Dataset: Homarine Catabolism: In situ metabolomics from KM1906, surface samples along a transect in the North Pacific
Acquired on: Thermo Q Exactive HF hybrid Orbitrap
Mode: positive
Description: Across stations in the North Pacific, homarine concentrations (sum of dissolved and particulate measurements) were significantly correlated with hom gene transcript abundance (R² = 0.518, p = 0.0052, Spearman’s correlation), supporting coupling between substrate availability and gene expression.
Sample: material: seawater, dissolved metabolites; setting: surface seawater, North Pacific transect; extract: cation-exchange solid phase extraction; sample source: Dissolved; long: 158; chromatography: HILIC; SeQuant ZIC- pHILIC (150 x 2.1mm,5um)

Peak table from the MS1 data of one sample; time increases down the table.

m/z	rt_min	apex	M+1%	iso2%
96.056	6.28	5.0e4	-	-
87.056	6.28	3.2e4	-	-
107.061	6.28	3.0e4	-	-
84.056	6.28	2.9e4	-	-
85.052	6.28	2.6e4	-	-
120.081	6.28	2.5e4	-	-
136.076	6.28	1.6e4	-	-
121.051	6.28	1.5e4	-	-
123.056	6.30	3.2e4	-	-
97.051	6.30	2.1e4	-	-
121.040	6.30	1.5e4	-	-
120.056	6.31	4.0e4	-	-
315.301	6.31	3.9e4	-	-
137.057	6.31	2.5e4	-	-
106.066	6.31	2.3e4	-	-
113.046	6.31	1.7e4	-	-
84.081	6.33	2.4e4	-	-
108.045	6.33	2.2e4	-	-
189.149	6.33	1.5e4	-	-
352.048	6.35	1.7e4	-	-
158.097	6.36	1.5e4	-	-
70.041	6.38	1.9e4	-	-
140.959	6.41	5.0e4	-	-
225.135	6.42	2.6e4	-	-
126.055	6.42	2.0e4	-	-
209.013	6.42	1.6e4	-	-
264.160	6.44	1.9e4	-	-
394.353	6.44	1.6e4	-	-
69.045	6.47	3.7e4	-	-
166.975	6.47	1.8e4	-	-
371.327	6.47	1.6e4	-	-
98.061	6.47	1.5e4	-	-
126.075	6.49	2.3e4	-	-
425.267	6.49	1.6e4	-	-
258.280	6.49	1.5e4	-	-
316.189	6.50	1.9e4	-	-
447.348	6.50	1.6e4	-	-
97.065	6.50	1.5e4	-	-
153.077	6.52	1.5e4	-	-
198.149	6.53	2.2e4	-	-
148.039	6.53	2.1e4	-	-
411.057	6.53	1.7e4	-	-
199.049	6.53	1.6e4	-	-
552.872	6.53	1.5e4	-	-
287.952	6.55	2.7e4	-	-
188.092	6.55	2.1e4	-	-
401.888	6.55	1.5e4	-	-
261.121	6.57	5.6e4	-	-
288.253	6.57	1.9e4	-	-
304.249	6.57	1.6e4	-	-
312.041	6.58	5.8e4	-	-
60.058	6.58	2.5e4	-	-
155.107	6.58	1.5e4	-	-
230.917	6.60	1.8e4	-	-
137.046	6.61	6.5e4	-	-
225.033	6.61	3.2e4	-	-
133.097	6.63	2.6e4	-	-
243.055	6.66	2.0e4	-	-
100.040	6.66	2.0e4	-	-
302.306	6.66	1.5e4	-	-
199.049	6.67	1.8e4	-	-
322.911	6.67	1.7e4	-	-
230.175	6.67	1.6e4	-	-
216.160	6.67	1.6e4	-	-
117.066	6.67	1.6e4	-	-
122.060	6.67	1.5e4	-	-
141.066	6.69	2.0e4	-	-
200.968	6.69	1.8e4	-	-
288.113	6.69	1.7e4	-	-
193.002	6.71	3.6e4	-	-
128.071	6.71	1.7e4	-	-
180.066	6.71	1.5e4	-	-
153.091	6.72	1.7e4	-	-
316.285	6.74	2.3e4	-	-
227.301	6.74	1.8e4	-	-
214.984	6.74	1.8e4	-	-
133.064	6.74	1.7e4	-	-
91.055	6.75	5.9e4	-	-
160.097	6.75	2.0e4	-	-
188.027	6.75	1.7e4	-	-
156.102	6.75	1.6e4	-	-
166.087	6.75	1.5e4	-	-
432.238	6.77	1.9e4	-	-
354.994	6.77	1.9e4	-	-
340.349	6.77	1.7e4	-	-
239.128	6.79	1.6e4	-	-
367.094	6.80	7.4e4	-	-
142.077	6.80	7.3e4	-	-
230.248	6.80	6.8e4	-	-
226.180	6.80	6.7e4	-	-
125.091	6.80	5.1e4	-	-
329.280	6.80	5.0e4	-	-
112.087	6.80	3.5e4	-	-
355.935	6.80	2.7e4	-	-
212.165	6.80	2.4e4	-	-
218.212	6.80	2.3e4	-	-
110.061	6.80	1.7e4	-	-
138.055	6.80	1.7e4	-	-
460.270	6.80	1.7e4	-	-
80.949	6.80	1.7e4	-	-
288.254	6.80	1.6e4	-	-
229.199	6.80	1.5e4	-	-
139.030	6.82	4.8e4	-	-
251.223	6.82	2.1e4	-	-
170.118	6.82	2.0e4	-	-
128.107	6.82	1.8e4	-	-
188.032	6.82	1.5e4	-	-
208.181	6.85	2.2e4	-	-
304.176	6.85	1.5e4	-	-
144.102	6.86	4.2e4	-	-
180.102	6.86	1.5e4	-	-
468.973	6.88	1.8e4	-	-
351.945	6.88	1.6e4	-	-
183.150	6.89	1.9e4	-	-
141.984	6.91	1.9e4	-	-
284.295	6.93	1.6e4	-	-
209.043	6.94	2.1e4	-	-
158.081	6.94	1.9e4	-	-
162.113	6.96	3.3e4	-	-
181.123	6.96	2.4e4	-	-
330.959	6.96	1.9e4	-	-
121.040	6.96	1.9e4	-	-
259.170	6.96	1.7e4	-	-
136.062	6.96	1.7e4	-	-
371.328	6.96	1.6e4	-	-
161.013	6.97	2.2e4	-	-
113.071	6.97	2.1e4	-	-
330.264	6.97	2.1e4	-	-
142.004	6.97	1.9e4	-	-
145.097	6.97	1.7e4	-	-
269.057	6.99	4.4e4	-	-
457.069	6.99	3.8e4	-	-
438.379	6.99	1.9e4	-	-
123.117	6.99	1.8e4	-	-
411.056	6.99	1.8e4	-	-
142.086	6.99	1.7e4	-	-
140.082	6.99	1.7e4	-	-
120.056	7.00	2.9e4	-	-
91.051	7.00	1.9e4	-	-
160.023	7.00	1.9e4	-	-
150.128	7.00	1.8e4	-	-
114.055	7.00	1.8e4	-	-
124.040	7.00	1.6e4	-	-
285.974	7.02	4.8e4	-	-
157.170	7.02	2.2e4	-	-
268.155	7.02	1.7e4	-	-
142.996	7.02	1.6e4	-	-
208.118	7.04	2.3e4	-	-
126.066	7.05	2.4e4	-	-
117.103	7.05	2.1e4	-	-
128.144	7.05	2.1e4	-	-
127.087	7.07	2.9e4	-	-
198.185	7.07	2.6e4	-	-
105.070	7.07	1.7e4	-	-
122.072	7.07	1.6e4	-	-
226.053	7.08	2.9e4	-	-
99.038	7.08	1.6e4	-	-
278.212	7.08	1.5e4	-	-
226.108	7.08	1.5e4	-	-
99.025	7.11	2.6e4	-	-
137.108	7.11	2.1e4	-	-
97.065	7.11	1.8e4	-	-
105.034	7.11	1.6e4	-	-
256.166	7.13	3.3e4	-	-
188.128	7.13	1.9e4	-	-
107.086	7.13	1.8e4	-	-
160.133	7.13	1.5e4	-	-
251.985	7.14	2.0e4	-	-
211.108	7.16	3.4e4	-	-
216.066	7.16	3.0e4	-	-
213.094	7.16	2.3e4	-	-
154.087	7.16	2.1e4	-	-
319.055	7.16	1.8e4	-	-
84.058	7.17	3.0e4	-	-
104.108	7.17	2.9e4	-	-
193.095	7.17	2.9e4	-	-
322.910	7.17	2.2e4	-	-
200.968	7.17	2.2e4	-	-
133.106	7.17	2.0e4	-	-
399.892	7.17	1.9e4	-	-
152.071	7.17	1.9e4	-	-
228.123	7.17	1.8e4	-	-
189.066	7.19	3.7e4	-	-
382.131	7.19	2.0e4	-	-
425.268	7.19	1.9e4	-	-
354.994	7.19	1.8e4	-	-
170.154	7.19	1.8e4	-	-
180.057	7.19	1.5e4	-	-
150.027	7.21	2.9e4	-	-
199.054	7.21	2.7e4	-	-
230.085	7.21	2.6e4	-	-
262.144	7.21	2.4e4	-	-
167.107	7.22	2.2e4	-	-
141.983	7.22	2.1e4	-	-
136.062	7.24	2.2e4	-	-
174.113	7.24	1.7e4	-	-
186.185	7.25	2.7e4	-	-
109.076	7.25	2.4e4	-	-
131.163	7.28	4.3e4	-	-
199.169	7.28	3.2e4	-	-
145.995	7.28	2.6e4	-	-
188.027	7.28	2.4e4	-	-
98.091	7.30	3.0e4	-	-
100.040	7.31	2.0e4	-	-
115.948	7.33	5.6e4	-	-
265.177	7.33	4.1e4	-	-
148.112	7.33	3.1e4	-	-
342.107	7.33	3.0e4	-	-
157.097	7.33	2.2e4	-	-
163.001	7.34	4.0e4	-	-
99.092	7.34	2.3e4	-	-
235.081	7.36	6.7e4	-	-
180.381	7.36	5.2e4	-	-
227.299	7.36	4.7e4	-	-
149.117	7.36	3.4e4	-	-
150.965	7.36	3.3e4	-	-
117.139	7.36	3.3e4	-	-
104.107	7.36	3.1e4	-	-
164.137	7.36	2.6e4	-	-
212.033	7.37	5.1e4	-	-
356.881	7.37	4.6e4	-	-
148.097	7.37	2.6e4	-	-
202.181	7.37	2.5e4	-	-
136.097	7.37	2.1e4	-	-
335.979	7.39	4.6e4	-	-
139.988	7.39	4.5e4	-	-
227.295	7.39	4.1e4	-	-
136.994	7.39	3.8e4	-	-
150.027	7.39	3.5e4	-	-
285.201	7.39	2.9e4	-	-
166.975	7.39	2.6e4	-	-
104.969	7.39	2.3e4	-	-
124.025	7.39	2.2e4	-	-
206.140	7.40	3.7e4	-	-
138.066	7.40	3.5e4	-	-
108.927	7.40	3.1e4	-	-
213.094	7.40	2.9e4	-	-
195.122	7.40	2.7e4	-	-
142.080	7.43	5.7e4	-	-
313.997	7.43	4.8e4	-	-
175.072	7.43	3.4e4	-	-
315.301	7.43	3.1e4	-	-
116.127	7.43	2.9e4	-	-
354.052	7.45	6.5e4	-	-
172.153	7.45	4.4e4	-	-
118.420	7.45	2.5e4	-	-
158.137	7.45	2.2e4	-	-
230.917	7.46	2.9e4	-	-
174.113	7.46	2.4e4	-	-
124.047	7.48	1.9e4	-	-
178.986	7.49	3.8e4	-	-
187.127	7.49	3.6e4	-	-
193.095	7.49	3.5e4	-	-
86.097	7.51	5.0e4	-	-
141.066	7.51	3.8e4	-	-
288.290	7.51	2.1e4	-	-
117.754	7.53	3.7e4	-	-
118.421	7.53	3.4e4	-	-
126.105	7.54	5.1e4	-	-
144.077	7.54	3.7e4	-	-
384.359	7.54	2.6e4	-	-
148.039	7.54	2.5e4	-	-
156.991	7.56	5.6e4	-	-
103.087	7.56	4.9e4	-	-
155.054	7.56	3.9e4	-	-
199.127	7.56	3.8e4	-	-
101.072	7.56	3.6e4	-	-
680.481	7.56	3.1e4	-	-
133.105	7.56	2.0e4	-	-
172.097	7.57	2.8e4	-	-
342.108	7.57	2.7e4	-	-
156.150	7.57	2.6e4	-	-
62.073	7.57	2.6e4	-	-
116.053	7.57	2.3e4	-	-
286.118	7.57	2.2e4	-	-
259.997	7.59	6.8e4	-	-
122.097	7.59	3.5e4	-	-
93.045	7.59	3.0e4	-	-
256.166	7.59	2.7e4	-	-
102.067	7.59	2.0e4	-	-
183.149	7.59	1.5e4	-	-
153.091	7.60	1.7e4	-	-
188.128	7.60	1.5e4	-	-
166.108	7.62	3.4e4	-	-
73.085	7.62	2.7e4	-	-
416.374	7.62	1.6e4	-	-
240.952	7.63	3.9e4	-	-
158.137	7.63	1.7e4	-	-
278.203	7.63	1.5e4	-	-
98.024	7.65	3.1e4	-	-
258.963	7.65	2.7e4	-	-
147.081	7.65	2.1e4	-	-
117.111	7.65	2.0e4	-	-
191.045	7.65	1.7e4	-	-
162.985	7.66	2.7e4	-	-
371.328	7.66	1.6e4	-	-
82.066	7.66	1.6e4	-	-
66.035	7.68	2.3e4	-	-
227.298	7.68	2.2e4	-	-
165.139	7.68	1.5e4	-	-
228.123	7.68	1.5e4	-	-
116.035	7.71	3.6e4	-	-
234.944	7.71	2.0e4	-	-
151.097	7.71	1.9e4	-	-
142.061	7.71	1.8e4	-	-
209.013	7.71	1.8e4	-	-
222.950	7.71	1.8e4	-	-
202.180	7.71	1.7e4	-	-
183.169	7.71	1.6e4	-	-
430.025	7.71	1.6e4	-	-
137.057	7.73	5.7e4	-	-
120.056	7.73	5.3e4	-	-
369.135	7.73	3.9e4	-	-
123.056	7.73	3.6e4	-	-
113.046	7.73	3.5e4	-	-
430.058	7.73	3.1e4	-	-
97.051	7.73	2.8e4	-	-
136.062	7.73	2.7e4	-	-
126.066	7.73	2.7e4	-	-
75.094	7.73	2.4e4	-	-
84.081	7.73	2.3e4	-	-
261.144	7.73	2.2e4	-	-
314.147	7.73	2.1e4	-	-
144.081	7.73	2.1e4	-	-
244.264	7.73	2.0e4	-	-
155.118	7.73	2.0e4	-	-
128.107	7.73	1.7e4	-	-
168.063	7.73	1.6e4	-	-
101.060	7.73	1.5e4	-	-
96.045	7.74	6.7e4	-	-
250.051	7.74	6.0e4	-	-
111.045	7.74	5.8e4	-	-
85.052	7.74	5.0e4	-	-
69.045	7.74	3.9e4	-	-
106.066	7.74	2.6e4	-	-
138.066	7.74	2.5e4	-	-
414.951	7.74	2.3e4	-	-
193.134	7.74	2.2e4	-	-
122.072	7.74	2.1e4	-	-
120.081	7.74	2.1e4	-	-
125.082	7.74	2.0e4	-	-
73.040	7.74	1.9e4	-	-
108.045	7.74	1.6e4	-	-
330.264	7.74	1.6e4	-	-
125.096	7.74	1.5e4	-	-
133.134	7.76	3.7e4	-	-
84.056	7.76	2.9e4	-	-
70.041	7.76	2.1e4	-	-
182.048	7.76	1.7e4	-	-
141.034	7.77	3.3e4	-	-
107.061	7.77	3.2e4	-	-
127.087	7.77	2.7e4	-	-
211.108	7.77	2.6e4	-	-
108.081	7.77	2.2e4	-	-
132.077	7.77	1.5e4	-	-
178.123	7.79	2.3e4	-	-
295.058	7.79	1.9e4	-	-
243.207	7.79	1.7e4	-	-
170.118	7.79	1.6e4	-	-
105.069	7.79	1.5e4	-	-
357.099	7.80	2.2e4	-	-
126.128	7.80	2.0e4	-	-
115.047	7.80	1.8e4	-	-
319.055	7.84	2.0e4	-	-
98.061	7.84	1.9e4	-	-
151.087	7.84	1.5e4	-	-
324.217	7.85	1.8e4	-	-
191.139	7.87	3.2e4	-	-
98.091	7.87	2.1e4	-	-
208.170	7.87	1.6e4	-	-
101.080	7.88	2.1e4	-	-
160.097	7.88	1.6e4	-	-
96.033	7.88	1.6e4	-	-
135.056	7.91	4.8e4	-	-
93.138	7.91	4.7e4	-	-
179.064	7.91	2.1e4	-	-
80.949	7.91	1.8e4	-	-
142.996	7.91	1.8e4	-	-
268.155	7.91	1.7e4	-	-
137.130	7.91	1.7e4	-	-
239.065	7.91	1.6e4	-	-
138.137	7.93	4.9e4	-	-
107.086	7.93	2.1e4	-	-
256.059	7.94	3.8e4	-	-
158.097	7.94	1.8e4	-	-
209.154	7.94	1.6e4	-	-
170.154	7.94	1.5e4	-	-
112.040	7.96	5.0e4	-	-
109.040	7.96	2.5e4	-	-
128.144	7.96	2.1e4	-	-
304.249	7.96	1.9e4	-	-
151.097	7.96	1.5e4	-	-
185.154	7.96	1.5e4	-	-
202.922	7.98	1.9e4	-	-
137.108	7.98	1.5e4	-	-
105.034	7.99	1.8e4	-	-
196.081	7.99	1.7e4	-	-
430.025	7.99	1.7e4	-	-
89.060	7.99	1.7e4	-	-
170.129	7.99	1.6e4	-	-
